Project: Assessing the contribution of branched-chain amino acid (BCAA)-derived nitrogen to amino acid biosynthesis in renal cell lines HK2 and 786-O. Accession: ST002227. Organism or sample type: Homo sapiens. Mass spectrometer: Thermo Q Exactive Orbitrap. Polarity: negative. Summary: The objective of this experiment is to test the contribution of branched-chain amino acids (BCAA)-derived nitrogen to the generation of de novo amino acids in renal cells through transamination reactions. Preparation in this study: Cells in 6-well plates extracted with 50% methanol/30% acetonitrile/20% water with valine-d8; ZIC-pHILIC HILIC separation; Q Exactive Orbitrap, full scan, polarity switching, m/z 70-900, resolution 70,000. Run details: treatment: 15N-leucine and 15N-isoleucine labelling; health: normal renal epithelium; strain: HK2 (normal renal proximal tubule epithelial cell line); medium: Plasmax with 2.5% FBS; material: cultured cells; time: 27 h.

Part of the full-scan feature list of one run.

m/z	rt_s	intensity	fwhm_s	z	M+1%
78.959	1087	1.1e5	164	-	-
124.001	1088	1.6e5	23	-	-
405.845	1091	6.6e4	24	-	-
132.923	1091	5.6e4	94	-	-
125.900	1092	1.9e5	34	-	-
620.781	1092	5.5e4	23	-	-
138.019	1093	5.6e5	23	-	-
107.934	1093	3.7e5	22	-	-
105.936	1094	7.7e5	18	-	-
612.795	1094	1.1e5	36	-	-
458.827	1094	7.5e4	33	-	-
564.790	1094	5.7e4	41	-	-
546.823	1096	5.9e4	37	-	-
367.881	1097	9.8e4	32	-	-
347.885	1098	1.6e5	9	-	-
125.900	1099	1.9e5	41	-	-
219.185	1099	7.5e4	13	-	-
156.951	1101	1.0e5	12	-	-
84.009	1102	5.5e5	24	1	5
160.849	1103	8.8e4	24	-	-
425.841	1105	6.3e4	8	-	-
584.786	1105	5.6e4	12	-	-
344.876	1106	9.2e4	62	-	-
556.803	1107	5.1e4	31	-	-
146.965	1108	2.9e5	20	-	-
118.918	1108	9.5e4	6	-	-
450.840	1108	5.6e4	38	-	-
311.890	1110	6.7e4	52	-	-
364.872	1111	7.6e4	58	-	-
219.185	1111	6.5e4	8	-	-
397.858	1112	7.9e4	54	-	-
138.019	1114	5.3e5	14	-	-
115.003	1114	7.2e4	54	-	-
100.996	1114	5.1e4	22	-	-
84.009	1115	5.1e5	8	-	-
134.961	1119	1.7e5	54	-	-
89.024	1120	1.9e5	110	-	-
417.855	1120	6.0e4	22	-	-
105.936	1124	6.9e5	25	-	-
96.977	1124	2.2e5	93	-	-
107.934	1125	3.1e5	20	-	-
76.970	1125	1.8e5	26	-	-
95.980	1127	2.8e5	89	-	-
138.019	1128	5.4e5	17	-	-
154.947	1129	2.2e5	92	-	-
219.185	1133	7.0e4	13	-	-
78.919	1136	1.4e5	49	-	-
146.965	1137	6.6e5	25	-	-
105.936	1141	6.3e5	14	-	-
80.916	1141	1.9e5	54	-	-
125.900	1141	1.6e5	12	-	-
291.894	1141	8.1e4	100	-	-
105.936	1142	6.0e5	4	-	-
76.970	1142	1.7e5	13	-	-
146.965	1144	6.9e5	16	-	-
219.184	1144	7.0e4	14	-	-
84.009	1145	5.2e5	39	-	-
138.019	1146	5.1e5	13	-	-
115.003	1146	7.2e4	18	-	-
125.899	1150	1.4e5	8	-	-
123.902	1151	4.7e5	30	-	-
107.934	1153	2.7e5	9	-	-
116.959	1154	2.5e5	34	-	-
117.019	1154	1.1e5	117	-	-
219.185	1154	6.9e4	27	-	-
152.035	1155	1.8e5	21	1	10
78.919	1155	1.8e5	26	-	-
76.970	1155	1.7e5	10	-	-
80.917	1157	2.0e5	22	-	-
125.900	1157	1.5e5	10	-	-
115.003	1157	8.1e4	16	-	-
84.009	1159	4.3e5	5	-	-
140.919	1159	1.3e5	50	-	-
361.864	1161	5.4e4	86	-	-
121.029	1162	6.0e5	25	-	-
138.019	1162	5.4e5	13	-	-
85.029	1162	1.3e5	134	-	-
219.185	1162	6.6e4	22	-	-
146.965	1163	7.8e5	17	-	-
143.107	1165	8.0e5	33	-	-
125.899	1166	1.2e5	19	-	-
121.029	1167	5.9e5	7	-	-
195.905	1170	6.2e5	84	1	6
272.882	1170	2.8e5	66	-	-
117.928	1170	2.7e5	94	-	-
192.911	1170	2.0e5	64	-	-
114.934	1170	1.3e5	75	-	-
273.882	1170	5.9e4	62	-	-
80.917	1172	2.2e5	13	-	-
78.919	1172	1.7e5	44	-	-
76.970	1174	1.8e5	15	-	-
123.902	1175	3.7e5	7	-	-
157.123	1176	8.2e5	17	-	-
95.980	1176	2.7e5	11	-	-
125.900	1179	1.4e5	19	-	-
219.184	1179	6.4e4	29	-	-
121.029	1180	6.2e5	17	-	-
152.035	1182	1.7e5	48	-	-
156.942	1183	8.2e5	34	-	-
308.882	1184	6.2e4	93	-	-
